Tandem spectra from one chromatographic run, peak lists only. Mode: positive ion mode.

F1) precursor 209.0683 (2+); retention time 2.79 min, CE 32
84.044:54 110.071:70 116.055:43 139.051:58 144.958:102 151.555:122 155.558:116 160.560:47 162.969:102 164.563:999 164.594:41 165.066:133 173.568:324 176.985:63 177.042:69 177.549:38 190.950:60 191.551:42 200.065:160 200.558:99 227.022:155 229.002:153

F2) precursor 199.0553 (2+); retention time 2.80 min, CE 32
74.096:280 84.045:296 84.960:65 86.096:512 100.076:101 110.071:591 111.056:85 144.997:200 159.014:73 166.061:89 168.974:231 170.914:141 176.081:407 181.061:67 184.969:760 188.924:156 190.601:97 204.077:121 221.103:999 222.106:71 249.098:521 250.102:65

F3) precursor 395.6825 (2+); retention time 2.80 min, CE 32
72.081:374 84.044:332 84.081:202 88.039:89 101.071:143 102.055:159 129.103:999 134.045:102 157.101:62 181.061:249 199.072:148 226.117:82 227.067:209 239.149:153 240.130:258 262.138:286 337.151:348 355.161:279 372.190:180 373.174:334 390.199:158 546.282:134

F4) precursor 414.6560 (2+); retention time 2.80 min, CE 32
72.081:136 84.044:378 84.081:282 88.039:179 110.071:999 129.102:152 130.051:94 209.140:127 226.101:265 274.606:94 283.616:134 284.105:103 292.620:112 330.621:97 339.132:302 339.626:288 348.137:330 396.644:210 397.147:118 405.650:870 406.152:337 414.654:530

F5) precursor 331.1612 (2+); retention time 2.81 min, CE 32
70.065:190 72.081:397 84.044:729 102.055:644 112.087:196 115.087:98 129.102:120 130.050:265 148.061:204 157.109:163 183.113:999 184.115:82 201.124:87 211.108:149 290.148:85 304.149:108 367.207:362 397.180:280 415.196:129 433.202:186 468.259:195 496.250:343

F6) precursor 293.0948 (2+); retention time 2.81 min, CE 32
84.044:896 102.055:520 130.050:143 169.554:98 183.060:499 183.559:93 192.066:106 197.058:117 197.551:97 205.571:533 206.064:999 206.564:161 220.061:215 228.574:907 229.073:169 261.579:574 262.075:260 270.584:180 275.577:107 284.089:999 284.586:493 293.092:205

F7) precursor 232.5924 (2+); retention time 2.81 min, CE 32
72.045:442 72.081:86 74.060:704 86.096:77 88.039:96 110.072:489 118.050:315 118.086:172 136.075:107 152.071:102 156.077:999 183.913:269 187.109:221 198.076:87 209.589:100 217.954:120 218.944:77 273.136:77 299.115:117 301.129:185 319.141:318 345.117:185

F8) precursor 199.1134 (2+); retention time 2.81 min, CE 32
74.096:182 84.045:181 86.096:525 100.075:89 110.071:565 111.055:68 125.053:67 132.101:60 144.997:127 166.061:84 168.974:147 170.914:89 176.082:400 183.912:81 184.970:455 188.924:95 190.599:80 204.077:138 221.103:999 222.106:101 249.098:533 269.159:76

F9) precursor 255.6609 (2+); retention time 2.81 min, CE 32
72.081:293 84.044:266 102.055:119 110.071:622 133.590:81 147.587:163 153.601:89 156.593:96 183.124:107 197.417:135 197.747:117 206.127:999 206.628:225 234.756:104 240.431:373 240.765:186 255.661:899 277.140:97 295.623:170 296.118:95 309.619:100 373.259:133

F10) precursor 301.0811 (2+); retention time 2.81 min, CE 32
72.081:99 84.044:999 102.055:865 130.050:250 214.050:72 236.560:67 240.561:153 249.568:375 250.069:101 260.560:124 269.566:457 270.066:141 283.053:302 283.565:144 285.030:103 292.075:293 292.576:88 303.057:99 365.089:82 391.071:151 409.081:261 437.072:113

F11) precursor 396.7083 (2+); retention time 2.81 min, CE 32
72.081:413 84.045:299 84.081:325 86.097:999 88.039:134 101.071:164 102.054:205 106.050:161 110.072:128 129.102:979 130.106:174 181.060:136 240.137:276 241.136:172 249.098:133 262.140:224 337.152:212 338.151:182 355.162:166 356.163:148 373.172:279 374.176:224

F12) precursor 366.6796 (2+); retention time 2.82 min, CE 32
72.081:370 84.045:335 84.081:215 96.044:105 101.071:202 102.055:396 124.040:220 129.102:376 130.086:142 141.066:741 147.113:197 159.076:999 187.071:544 239.150:76 240.135:80 257.162:146 258.144:281 272.124:97 275.172:124 431.261:152 546.290:406 547.292:81

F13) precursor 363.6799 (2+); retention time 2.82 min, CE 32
84.044:999 101.071:217 102.055:141 110.071:817 129.066:138 130.050:732 138.066:70 147.077:737 178.134:147 223.155:424 241.082:259 251.150:476 258.108:81 281.641:96 290.161:102 337.648:103 346.162:164 365.194:130 434.215:143 452.226:133 469.253:90 580.285:100

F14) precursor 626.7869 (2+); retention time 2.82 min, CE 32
101.071:31 110.072:141 113.072:39 129.102:43 141.066:24 158.093:66 218.150:28 431.272:54 560.266:43 568.333:67 574.761:28 583.274:37 595.801:31 596.280:85 596.777:40 604.793:999 605.290:522 605.788:24 626.783:68 697.372:23 825.422:36 940.448:35

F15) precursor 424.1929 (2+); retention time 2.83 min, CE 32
72.081:353 84.044:300 84.081:244 96.045:115 101.071:130 102.055:384 110.071:272 124.040:220 129.102:607 134.046:116 141.066:791 152.082:135 159.077:999 187.072:599 226.118:129 239.150:179 240.135:235 262.140:294 373.173:164 390.197:112 406.218:126 661.316:417

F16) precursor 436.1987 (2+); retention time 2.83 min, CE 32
72.081:74 110.072:999 112.087:40 187.108:161 225.098:36 239.150:47 312.168:94 369.680:326 370.184:99 378.686:139 379.184:39 383.677:129 384.179:50 392.682:72 427.193:179 427.691:65 436.199:983 486.262:37 500.246:37 514.258:51 601.288:41 629.288:88

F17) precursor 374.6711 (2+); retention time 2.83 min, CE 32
83.060:31 84.081:57 86.097:27 110.071:999 111.074:35 129.102:60 138.066:69 178.134:110 206.129:27 223.155:238 251.150:172 310.646:28 355.159:44 366.161:34 370.134:85 374.671:788 453.168:31 483.216:61 498.194:260 499.198:27 611.276:161 612.271:27

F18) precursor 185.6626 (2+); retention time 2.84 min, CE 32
58.066:63 84.044:205 84.081:85 85.029:229 85.076:211 86.096:135 98.595:64 110.071:85 112.112:999 113.115:67 126.055:770 129.139:263 130.123:74 138.055:173 144.067:182 144.998:109 158.118:781 159.122:55 168.066:107 170.998:76 171.998:74 203.941:80

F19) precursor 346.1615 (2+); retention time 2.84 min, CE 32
84.044:678 86.097:81 102.055:63 110.072:999 129.067:110 130.050:289 138.066:70 178.135:128 203.614:191 223.155:420 241.081:354 251.151:412 281.641:69 290.159:134 308.173:72 310.103:245 323.654:110 327.132:72 337.649:179 346.163:240 365.194:172 434.212:131

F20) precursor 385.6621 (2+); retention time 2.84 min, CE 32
56.301:36 57.961:43 69.283:37 70.066:52 84.044:84 84.081:88 87.055:39 93.747:32 100.082:35 101.071:46 110.071:323 175.812:39 298.602:37 312.119:37 363.150:38 376.638:105 377.137:89 385.662:999 402.781:38 620.271:50 748.334:89

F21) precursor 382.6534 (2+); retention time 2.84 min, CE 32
60.045:105 70.029:143 72.081:112 74.060:67 84.044:886 84.081:222 88.039:131 101.071:154 102.055:230 110.071:999 111.075:89 129.102:277 130.050:211 140.071:129 147.076:75 209.140:121 237.134:83 295.621:127 318.628:76 360.143:107 374.133:77 382.654:234

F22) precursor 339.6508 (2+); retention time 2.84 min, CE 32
60.044:243 82.029:354 84.044:341 84.081:278 100.040:109 102.054:106 106.051:223 110.072:152 128.034:639 129.103:999 198.125:103 216.136:196 229.081:121 236.113:161 245.119:377 245.619:92 254.125:192 291.168:103 316.650:290 378.195:241 489.231:97 507.239:185

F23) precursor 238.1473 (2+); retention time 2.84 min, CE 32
56.050:127 74.060:461 84.045:278 84.081:321 86.096:999 87.055:68 129.102:571 132.102:126 206.139:60 206.632:85 208.108:72 212.139:95 215.145:62 215.638:70 226.119:62 230.150:226 246.145:47 271.141:55 326.181:50 344.193:162 345.183:58 374.240:142

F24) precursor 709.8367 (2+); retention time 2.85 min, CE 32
105.065:145 110.071:174 129.103:124 181.061:63 195.085:32 200.101:29 216.099:160 261.159:50 287.135:63 342.943:28 460.204:33 518.296:41 695.688:35 700.827:130 701.338:98 709.839:999 1397.322:35

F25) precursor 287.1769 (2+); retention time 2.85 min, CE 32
70.065:122 72.081:137 84.045:173 84.081:69 86.097:109 102.055:76 112.087:75 113.035:59 132.066:76 175.120:76 221.629:66 222.124:88 222.661:82 230.634:541 231.137:114 248.649:98 269.120:61 278.177:101 278.667:87 287.179:999

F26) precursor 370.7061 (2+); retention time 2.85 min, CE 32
84.044:79 84.081:210 85.076:356 86.097:295 87.055:147 110.072:999 112.112:644 129.104:229 129.139:670 155.093:162 158.117:120 213.208:345 242.186:826 249.098:101 266.123:216 296.646:113 305.152:102 305.651:84 314.166:183 348.195:95 362.193:143 370.707:875

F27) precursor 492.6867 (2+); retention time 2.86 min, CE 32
70.065:63 84.044:300 88.039:83 102.055:50 110.071:267 112.087:52 156.077:281 167.081:64 175.119:95 185.056:45 195.077:112 213.087:80 241.082:110 257.622:66 312.178:98 315.136:80 372.649:65 377.179:75 427.206:42 483.680:95 492.686:999 514.237:97

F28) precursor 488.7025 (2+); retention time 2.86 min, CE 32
70.065:999 72.081:114 84.044:183 84.081:113 88.040:97 101.071:99 105.066:330 110.071:182 129.103:110 175.118:118 181.061:100 185.092:289 199.071:120 216.097:380 242.113:118 244.093:122 260.123:554 261.126:121 331.123:104 347.152:162 474.225:232 699.266:114

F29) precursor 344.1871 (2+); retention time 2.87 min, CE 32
72.081:115 84.045:70 84.081:311 110.071:65 129.102:450 130.086:76 139.088:36 147.113:85 167.127:38 187.108:53 194.130:37 216.135:38 222.124:48 230.151:52 234.145:113 240.136:76 327.167:40 333.211:31 344.190:999 355.161:70 426.230:32 448.238:41

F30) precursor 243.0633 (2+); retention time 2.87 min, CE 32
60.045:115 84.044:999 84.081:119 104.107:765 110.072:341 169.990:218 184.913:164 206.045:238 212.043:254 215.994:86 221.050:650 221.553:102 225.014:90 225.097:103 229.001:343 234.057:347 234.562:97 243.067:410 261.039:104 300.052:135 308.054:92 354.062:93

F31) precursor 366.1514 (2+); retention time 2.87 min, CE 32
70.029:472 70.065:999 84.045:321 87.055:142 88.040:190 110.072:176 112.087:137 116.071:731 129.103:140 138.055:569 141.067:178 159.077:202 168.067:309 185.056:212 307.165:848 386.201:124 387.165:127 501.232:222 502.204:136 546.292:141 616.249:192 617.223:119

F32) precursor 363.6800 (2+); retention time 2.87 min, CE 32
70.065:118 84.045:999 84.080:113 86.096:138 101.070:211 102.054:149 110.072:930 129.065:133 130.051:669 147.077:728 178.134:165 223.155:389 241.082:267 251.152:464 337.642:124 346.162:245 365.190:142 434.216:145 450.715:99 452.221:219 562.273:90 580.290:138

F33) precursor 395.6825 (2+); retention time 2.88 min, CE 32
72.081:587 84.044:437 84.081:291 88.039:97 101.071:141 102.055:183 129.102:999 134.045:144 181.061:189 199.072:91 226.118:84 227.066:164 239.152:180 240.134:354 262.139:343 284.087:79 337.151:300 355.162:466 372.188:188 373.172:436 383.157:88 390.199:213

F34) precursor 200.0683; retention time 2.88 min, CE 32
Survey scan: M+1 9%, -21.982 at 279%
156.078:999 200.068:373

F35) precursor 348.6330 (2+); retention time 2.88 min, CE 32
84.044:999 88.040:170 101.071:159 110.072:737 129.103:89 139.050:145 181.061:544 199.072:253 209.056:106 213.098:368 221.103:161 227.062:266 235.078:155 249.097:169 254.595:110 267.112:94 284.602:85 322.111:106 324.130:171 342.141:101 435.162:180 453.174:348

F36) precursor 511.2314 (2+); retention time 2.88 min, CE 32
86.060:30 112.087:52 125.071:57 143.082:53 153.066:24 155.082:29 166.115:29 171.077:38 173.092:94 175.119:122 183.077:47 201.088:40 331.222:34 432.712:44 474.231:309 474.732:104 480.233:45 480.728:26 489.237:999 489.738:361 511.237:54 760.354:26

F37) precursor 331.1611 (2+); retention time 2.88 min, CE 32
70.029:340 70.065:207 72.081:801 84.044:786 84.081:185 102.055:663 112.087:189 129.102:712 130.050:288 145.061:179 148.060:188 183.113:999 211.108:186 226.118:261 239.151:218 240.134:229 262.140:199 367.210:344 373.176:264 397.183:326 468.259:201 496.253:346

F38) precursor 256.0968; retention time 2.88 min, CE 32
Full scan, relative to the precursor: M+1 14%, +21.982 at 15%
64.020:6 64.027:8 108.044:11 110.071:11 125.071:9 183.911:10 196.920:9 212.109:5 228.063:6 240.086:16 256.097:999

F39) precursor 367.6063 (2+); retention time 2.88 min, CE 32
84.044:162 102.055:59 110.071:549 203.063:46 208.056:45 221.103:76 246.065:45 254.576:106 259.566:98 307.581:44 312.091:40 316.094:196 316.594:56 321.084:49 330.092:240 330.591:61 339.096:57 349.083:47 358.605:77 359.088:80 367.607:999 393.071:79

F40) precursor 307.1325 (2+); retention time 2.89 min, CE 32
69.070:47 86.096:326 88.039:155 95.061:36 98.024:34 110.071:423 141.102:105 156.077:649 156.103:157 183.112:72 201.123:999 202.127:74 229.121:46 253.093:70 254.612:61 271.105:88 281.092:37 289.614:61 350.113:37 368.120:96 385.147:299 386.152:46

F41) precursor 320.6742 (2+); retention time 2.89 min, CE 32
67.886:192 72.081:247 84.044:532 84.081:467 86.097:521 110.071:999 129.103:742 206.101:214 240.136:162 252.441:159 262.233:162 266.126:165 289.081:188 320.674:879 337.149:204 353.379:171 473.003:186

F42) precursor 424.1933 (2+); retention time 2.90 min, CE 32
72.081:350 84.044:239 84.081:188 101.071:134 102.055:357 124.040:177 129.102:510 141.066:672 159.077:999 187.071:603 239.151:149 240.133:201 262.139:298 272.125:89 331.161:107 355.164:89 372.188:92 373.173:171 390.203:107 546.288:86 661.313:333 662.316:94

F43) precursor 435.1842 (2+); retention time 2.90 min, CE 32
72.080:69 84.045:121 84.080:79 102.055:147 124.040:89 129.102:151 141.066:290 159.076:327 187.072:152 239.149:50 240.133:48 279.143:46 324.078:152 324.164:63 342.150:67 377.668:51 426.671:50 435.182:999 546.280:74 550.253:79 568.269:68 683.294:127

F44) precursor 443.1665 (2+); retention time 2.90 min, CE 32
84.045:61 84.081:79 102.055:92 124.039:52 141.066:162 159.077:156 187.071:118 226.103:166 226.599:78 283.616:202 284.111:124 292.622:173 350.134:387 350.637:87 376.646:147 377.140:50 385.649:109 425.645:49 434.163:68 434.660:50 443.166:999 584.239:62

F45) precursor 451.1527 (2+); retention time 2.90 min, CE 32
70.029:127 72.081:115 84.044:333 84.081:429 96.044:119 102.055:405 124.039:171 129.103:303 141.065:590 159.077:736 187.072:544 262.140:163 291.600:173 349.120:100 358.119:325 358.620:128 384.634:274 385.134:127 393.642:117 433.631:125 442.148:238 451.152:999

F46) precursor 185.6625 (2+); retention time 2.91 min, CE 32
58.066:74 84.044:318 84.081:103 85.028:388 85.076:196 86.097:83 102.055:60 112.112:999 113.116:59 126.055:883 129.138:270 138.055:164 140.070:174 144.066:179 144.998:78 158.117:768 159.121:59 168.066:99 170.997:70 171.996:93 203.939:70 313.261:54

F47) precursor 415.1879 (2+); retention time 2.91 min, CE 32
72.081:432 84.044:447 84.081:508 101.071:129 102.055:227 110.072:300 129.102:999 134.045:187 141.066:294 159.076:419 187.071:256 226.119:128 239.153:131 240.134:330 262.140:313 337.152:140 355.161:203 373.173:274 390.199:133 406.175:150 406.678:251 415.185:514

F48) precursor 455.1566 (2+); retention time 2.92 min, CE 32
72.279:247 84.044:541 84.080:763 110.071:771 113.794:234 129.102:727 172.584:263 189.207:251 194.758:274 210.164:289 379.134:353 388.135:375 410.130:453 419.135:999 427.067:427 428.142:490 437.150:466

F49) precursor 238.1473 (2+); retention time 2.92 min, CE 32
56.050:127 74.060:500 84.045:405 84.081:355 86.097:999 87.055:96 129.103:611 132.102:126 206.631:93 208.105:71 212.139:159 215.144:104 215.638:103 224.065:218 226.118:94 230.150:281 271.139:82 326.180:89 329.221:72 344.195:227 345.180:83 374.235:219

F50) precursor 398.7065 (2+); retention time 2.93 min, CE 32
83.060:45 84.044:41 86.096:53 101.071:32 110.071:999 112.087:35 130.050:42 138.066:38 147.076:81 155.093:74 266.125:38 269.129:42 292.060:35 334.679:43 354.061:37 381.187:104 381.690:35 390.193:51 398.706:908 416.263:38 531.293:80 659.346:130

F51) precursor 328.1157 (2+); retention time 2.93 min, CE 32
84.044:200 84.081:255 102.055:86 130.086:71 241.581:60 242.074:214 288.585:114 290.045:118 297.097:228 297.590:689 298.091:152 306.103:283 306.602:68 308.054:103 310.598:239 311.098:64 319.110:302 319.603:821 320.104:207 328.115:999 336.050:78 354.062:78

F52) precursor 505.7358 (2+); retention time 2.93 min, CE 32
84.044:66 84.081:60 110.072:179 114.055:33 129.102:88 141.066:29 159.076:160 270.108:61 284.667:41 404.707:58 413.220:36 431.276:77 439.218:36 448.222:39 462.220:31 474.734:50 475.234:50 483.741:999 484.242:421 505.737:161 568.331:80 697.373:43

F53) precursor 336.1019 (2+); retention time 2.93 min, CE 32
84.044:747 84.081:859 102.055:248 129.102:278 130.086:286 141.066:129 147.113:178 169.061:257 240.991:407 258.144:322 296.079:282 296.574:190 305.084:714 305.580:347 306.013:142 312.067:172 314.089:999 314.589:233 324.027:325 327.097:237 336.101:350 352.023:290

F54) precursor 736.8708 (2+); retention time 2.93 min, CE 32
102.055:75 129.102:372 130.050:37 147.076:34 186.123:29 195.114:18 216.097:19 239.150:21 240.134:85 241.081:24 275.171:39 324.115:19 490.260:17 652.295:23 663.836:72 664.335:35 670.305:31 675.379:23 727.883:20 728.371:42 736.874:999 874.474:25

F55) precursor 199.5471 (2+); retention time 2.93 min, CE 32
74.097:300 84.044:999 100.075:127 140.002:298 140.071:73 144.998:133 153.054:79 154.531:94 156.079:223 158.013:257 163.536:203 168.974:161 171.086:160 183.912:362 184.969:576 186.006:191 188.925:110 201.921:101 204.018:382 222.028:149 225.018:151 243.028:84

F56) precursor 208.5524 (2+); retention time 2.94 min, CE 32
84.044:999 140.002:221 140.071:72 144.958:69 154.532:120 158.012:176 163.537:411 169.061:80 172.541:71 176.545:80 177.533:99 185.549:107 186.007:193 186.539:94 199.546:99 204.018:469 208.552:92 222.029:170 225.017:130 227.021:93 229.002:88 243.029:93

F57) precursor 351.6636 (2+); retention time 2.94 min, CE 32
84.044:743 84.081:680 101.071:199 102.055:221 110.071:639 110.097:152 129.103:148 130.050:526 136.076:999 147.076:407 195.114:252 240.989:530 304.175:119 304.577:119 321.153:368 324.030:153 329.667:222 330.167:109 332.172:353 333.167:142 336.931:111 351.660:253

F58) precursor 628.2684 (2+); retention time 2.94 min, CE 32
110.071:241 129.102:40 167.084:47 185.092:179 213.088:80 253.095:46 262.152:30 385.695:44 390.214:35 505.235:30 518.302:75 535.756:31 542.226:61 558.742:30 597.271:73 597.770:109 598.255:50 606.273:999 606.771:432 628.271:335 633.334:59 897.199:39

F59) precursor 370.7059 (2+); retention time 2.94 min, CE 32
84.044:115 84.081:257 85.076:260 86.096:409 87.055:177 110.071:999 112.112:463 129.104:311 129.139:538 155.092:153 158.118:126 213.208:318 240.990:291 242.186:612 249.099:164 266.123:198 296.646:118 305.150:123 314.161:151 352.024:120 362.189:119 370.707:789

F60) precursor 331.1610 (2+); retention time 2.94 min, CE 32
84.045:66 84.081:91 86.096:571 102.055:30 129.102:310 130.050:57 143.118:999 144.121:64 147.076:47 171.113:162 198.123:25 216.134:128 240.097:24 241.083:81 258.108:129 276.120:54 286.141:34 322.174:55 327.165:43 345.177:104 491.246:323 492.247:72

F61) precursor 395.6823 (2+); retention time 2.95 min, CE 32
72.081:586 84.044:540 84.081:304 88.039:124 101.071:179 102.055:218 110.072:89 129.102:999 134.045:190 157.096:81 181.060:199 227.066:152 239.150:190 240.134:362 262.139:333 284.089:86 337.149:338 355.162:467 372.187:205 373.172:418 383.157:106 390.200:222

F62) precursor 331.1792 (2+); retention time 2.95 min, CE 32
84.044:60 84.081:79 86.096:550 102.055:23 129.102:296 130.050:61 143.118:999 144.121:53 147.077:45 171.113:153 198.123:25 216.134:117 241.082:63 258.106:136 276.118:45 286.138:26 322.175:51 327.162:38 345.176:98 404.216:22 491.245:288 492.247:53

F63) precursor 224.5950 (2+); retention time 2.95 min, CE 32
84.044:196 107.049:469 110.035:150 110.071:604 119.049:141 121.065:211 136.076:918 165.054:143 170.076:816 170.578:127 176.082:616 184.074:111 193.079:161 204.077:163 207.032:135 208.033:197 219.088:209 227.041:999 228.022:162 229.005:113 279.109:216 385.152:112

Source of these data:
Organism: Homo sapiens
Mass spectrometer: Thermo Q Exactive HF-X Orbitrap
Preparation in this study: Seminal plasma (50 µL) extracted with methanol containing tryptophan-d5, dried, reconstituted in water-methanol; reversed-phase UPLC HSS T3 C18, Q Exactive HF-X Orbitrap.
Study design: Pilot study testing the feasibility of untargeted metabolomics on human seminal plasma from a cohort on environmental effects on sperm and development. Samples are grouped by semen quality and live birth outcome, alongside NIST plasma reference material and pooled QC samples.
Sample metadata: clinical group: normal semen quality; birth outcome: Live birth; material: seminal plasma
Title: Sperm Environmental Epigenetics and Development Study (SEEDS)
